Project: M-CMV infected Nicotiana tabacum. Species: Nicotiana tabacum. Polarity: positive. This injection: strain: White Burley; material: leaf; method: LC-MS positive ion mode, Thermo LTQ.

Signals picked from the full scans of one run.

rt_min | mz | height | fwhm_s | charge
5.51 | 310.4 | 1.3e4 | 4 | -
5.51 | 740.7 | 1.1e4 | 6 | -
5.51 | 158.3 | 1.1e4 | 2 | -
5.51 | 850.6 | 1.0e4 | 4 | -
5.51 | 930.2 | 1.0e4 | 5 | -
5.51 | 921.4 | 8.6e3 | 4 | -
5.52 | 554.0 | 3.9e4 | 2 | -
5.52 | 653.5 | 3.6e4 | 2 | -
5.52 | 745.8 | 2.5e4 | 3 | -
5.52 | 838.7 | 2.3e4 | 2 | -
5.52 | 426.3 | 1.9e4 | 3 | -
5.52 | 393.4 | 1.8e4 | 3 | -
5.52 | 427.4 | 1.5e4 | 5 | -
5.52 | 917.8 | 1.3e4 | 2 | -
5.52 | 809.7 | 1.3e4 | 8 | -
5.52 | 804.7 | 1.3e4 | 3 | -
5.52 | 877.7 | 1.2e4 | 6 | -
5.52 | 730.6 | 1.2e4 | 2 | -
5.52 | 394.4 | 1.1e4 | 3 | -
5.52 | 957.3 | 1.0e4 | 4 | -
5.52 | 826.7 | 9.9e3 | 8 | -
5.52 | 925.6 | 9.7e3 | 2 | -
5.52 | 903.6 | 9.5e3 | 5 | -
5.52 | 841.8 | 9.2e3 | 3 | -
5.52 | 876.5 | 8.2e3 | 7 | -
5.52 | 601.6 | 4.7e4 | 3 | 1
5.52 | 600.7 | 4.1e4 | 5 | -
5.52 | 583.5 | 3.6e4 | 4 | -
5.52 | 847.8 | 3.4e4 | 6 | -
5.52 | 384.4 | 2.7e4 | 2 | -
5.52 | 934.8 | 2.5e4 | 2 | -
5.52 | 846.8 | 1.9e4 | 4 | -
5.52 | 927.8 | 1.7e4 | 3 | 1
5.52 | 362.3 | 1.4e4 | 6 | -
5.52 | 707.8 | 1.2e4 | 4 | -
5.52 | 590.7 | 1.1e4 | 2 | -
5.52 | 850.9 | 1.0e4 | 4 | -
5.52 | 433.5 | 9.8e3 | 3 | -
5.52 | 826.2 | 9.2e3 | 3 | -
5.53 | 691.7 | 4.0e4 | 2 | 1
5.53 | 677.7 | 3.9e4 | 2 | 1
5.53 | 445.5 | 3.2e4 | 2 | 1
5.53 | 539.7 | 2.6e4 | 3 | -
5.53 | 672.4 | 2.5e4 | 2 | 1
5.53 | 328.4 | 2.0e4 | 3 | -
5.53 | 880.5 | 1.8e4 | 3 | -
5.53 | 326.4 | 1.5e4 | 2 | -
5.53 | 623.6 | 1.4e4 | 3 | -
5.53 | 728.6 | 1.2e4 | 4 | -
5.53 | 923.9 | 1.0e4 | 5 | -
5.53 | 978.3 | 1.0e4 | 3 | -
5.53 | 851.8 | 9.8e3 | 13 | -
5.53 | 479.6 | 8.2e3 | 2 | -
5.54 | 306.2 | 4.5e4 | 1 | -
5.54 | 323.4 | 4.2e4 | 5 | -
5.54 | 370.3 | 3.8e4 | 2 | -
5.54 | 375.4 | 3.7e4 | 2 | -
5.54 | 848.7 | 3.6e4 | 6 | -
5.54 | 906.8 | 3.5e4 | 4 | -
5.54 | 718.4 | 3.0e4 | 2 | 1
5.54 | 810.5 | 2.6e4 | 5 | -
5.54 | 546.6 | 2.2e4 | 2 | -
5.54 | 609.8 | 2.1e4 | 4 | -
5.54 | 502.5 | 2.0e4 | 3 | -
5.54 | 704.7 | 1.8e4 | 6 | -
5.54 | 283.4 | 1.8e4 | 3 | -
5.54 | 458.6 | 1.6e4 | 1 | -
5.54 | 376.4 | 1.6e4 | 2 | -
5.54 | 686.5 | 1.5e4 | 4 | -
5.54 | 228.2 | 1.5e4 | 6 | -
5.54 | 414.5 | 1.4e4 | 2 | -
5.54 | 756.6 | 1.2e4 | 7 | -
5.54 | 187.3 | 1.1e4 | 1 | -
5.54 | 818.8 | 1.1e4 | 7 | -
5.54 | 990.1 | 1.1e4 | 2 | -
5.54 | 859.6 | 1.0e4 | 6 | -
5.54 | 383.3 | 1.0e4 | 4 | -
5.54 | 415.5 | 9.4e3 | 3 | -
5.54 | 579.7 | 8.7e3 | 3 | -
5.54 | 585.7 | 4.3e4 | 3 | 1
5.54 | 520.6 | 4.0e4 | 2 | -
5.54 | 907.1 | 3.7e4 | 8 | -
5.54 | 816.9 | 2.0e4 | 6 | -
5.54 | 599.7 | 1.8e4 | 5 | -
5.54 | 294.4 | 1.5e4 | 4 | -
5.54 | 973.6 | 1.1e4 | 5 | -
5.54 | 192.3 | 9.9e3 | 7 | -
5.55 | 565.5 | 9.8e3 | 3 | -
5.55 | 500.5 | 9.3e3 | 3 | -
5.56 | 837.1 | 4.1e4 | 3 | -
5.56 | 703.7 | 3.1e4 | 3 | -
5.56 | 849.7 | 2.1e4 | 6 | -
5.56 | 984.3 | 1.4e4 | 7 | -
5.56 | 419.6 | 1.2e4 | 7 | -
5.56 | 786.5 | 1.1e4 | 2 | -
5.56 | 567.5 | 8.4e3 | 6 | -
5.57 | 626.4 | 4.6e4 | 4 | -
5.57 | 815.8 | 3.6e4 | 7 | -
5.57 | 761.9 | 2.7e4 | 9 | -
5.57 | 352.4 | 2.4e4 | 3 | -
